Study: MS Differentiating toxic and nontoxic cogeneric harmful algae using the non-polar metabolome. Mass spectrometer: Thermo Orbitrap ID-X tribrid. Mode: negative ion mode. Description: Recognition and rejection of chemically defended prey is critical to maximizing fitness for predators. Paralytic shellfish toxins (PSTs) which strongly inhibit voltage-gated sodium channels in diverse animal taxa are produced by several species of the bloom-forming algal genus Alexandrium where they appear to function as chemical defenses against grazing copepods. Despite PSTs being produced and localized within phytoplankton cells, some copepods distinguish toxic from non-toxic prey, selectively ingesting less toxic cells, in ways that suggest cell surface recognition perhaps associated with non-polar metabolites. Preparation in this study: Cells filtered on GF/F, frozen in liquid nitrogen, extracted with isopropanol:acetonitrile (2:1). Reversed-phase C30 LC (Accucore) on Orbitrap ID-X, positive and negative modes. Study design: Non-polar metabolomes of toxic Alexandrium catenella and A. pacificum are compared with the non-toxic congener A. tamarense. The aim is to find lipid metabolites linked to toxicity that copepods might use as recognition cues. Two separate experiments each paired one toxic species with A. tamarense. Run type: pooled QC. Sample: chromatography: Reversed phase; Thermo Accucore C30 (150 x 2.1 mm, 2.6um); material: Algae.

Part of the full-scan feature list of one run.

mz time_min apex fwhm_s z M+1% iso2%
886.557 3.29 9.2e4 6 - - -
756.531 3.29 9.1e4 4 - - -
718.511 3.30 4.3e5 6 1 46 -
743.510 3.30 1.6e5 6 1 52 -
790.548 3.30 1.4e5 5 - - -
650.500 3.30 1.3e5 5 1 35 -
809.536 3.30 9.5e4 3 - - -
1658.126 3.31 8.8e4 4 - - -
716.532 3.32 5.5e5 4 1 38 11
884.551 3.32 5.5e5 7 1 56 -
839.498 3.32 3.2e5 6 1 49 -
1422.992 3.32 2.5e5 3 1 88 54
831.537 3.32 1.1e5 7 - - -
760.558 3.32 1.6e5 4 1 41 -
651.426 3.32 1.3e5 4 1 46 -
634.505 3.33 1.2e5 3 - - -
779.487 3.33 1.1e5 7 1 52 -
1027.233 3.33 1.1e5 3 1 87 -
473.005 3.33 9.4e4 12 - - -
1657.121 3.33 8.7e4 4 - - -
922.561 3.34 3.7e5 4 1 57 22
695.433 3.34 2.9e5 4 1 45 -
853.580 3.34 1.9e5 4 1 59 -
649.479 3.34 1.2e5 6 1 48 -
646.490 3.35 5.4e5 4 1 38 -
748.498 3.35 1.6e5 3 1 67 -
985.519 3.35 1.5e5 7 1 77 -
563.504 3.35 1.2e5 11 - - -
955.564 3.36 4.1e5 5 1 58 17
789.495 3.36 3.6e5 4 1 59 -
581.515 3.36 3.5e5 8 - - -
821.553 3.36 2.5e5 4 1 56 -
890.600 3.36 1.5e5 3 1 48 -
670.482 3.36 1.3e5 4 1 48 -
226.995 3.36 1.2e5 4 - - -
391.001 3.36 1.0e5 14 - - -
387.026 3.36 9.5e4 9 - - -
273.017 3.36 8.7e4 11 - - -
1559.066 3.36 8.6e4 3 1 82 -
643.479 3.37 2.0e5 6 1 47 -
